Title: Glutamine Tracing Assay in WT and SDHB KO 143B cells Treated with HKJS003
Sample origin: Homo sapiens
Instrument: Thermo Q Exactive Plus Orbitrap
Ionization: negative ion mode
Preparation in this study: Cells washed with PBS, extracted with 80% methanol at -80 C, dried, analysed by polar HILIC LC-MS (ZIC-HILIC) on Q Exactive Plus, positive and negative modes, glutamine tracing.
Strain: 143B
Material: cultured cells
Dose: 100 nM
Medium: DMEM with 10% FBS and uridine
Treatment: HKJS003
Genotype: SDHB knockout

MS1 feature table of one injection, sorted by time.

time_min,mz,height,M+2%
0.08,91.029,4.5e5,-
0.08,76.969,3.9e5,-
0.08,136.051,2.3e5,-
0.21,115.039,3.1e5,-
0.28,99.925,5.0e4,-
0.33,129.091,3.3e5,-
0.40,76.969,3.7e5,-
0.40,136.051,2.5e5,-
0.40,213.089,8.7e4,-
0.40,138.030,8.6e4,-
0.40,200.094,7.8e4,-
0.40,203.093,5.5e4,-
0.43,183.067,1.1e5,-
0.43,94.003,1.1e5,-
0.43,158.046,9.2e4,-
0.45,121.028,2.6e5,-
0.52,93.033,4.7e5,-
0.55,85.028,1.9e5,-
0.57,91.029,4.6e5,-
0.57,129.055,2.2e5,-
0.57,225.089,6.5e4,-
0.57,117.018,6.1e4,-
0.60,115.075,3.3e5,-
0.65,75.007,4.4e5,-
0.65,255.088,6.3e4,-
0.67,129.091,3.4e5,-
0.67,105.045,3.4e5,-
0.67,136.051,2.7e5,-
0.67,129.055,2.0e5,-
0.67,76.003,1.3e5,-
0.67,94.003,8.8e4,-
0.67,191.093,7.2e4,-
0.67,214.073,7.0e4,-
0.67,120.019,6.9e4,-
0.67,191.057,5.9e4,-
0.67,151.050,5.9e4,-
0.67,140.046,5.9e4,-
0.67,117.020,5.7e4,-
0.67,178.061,5.3e4,-
0.67,160.062,5.3e4,-
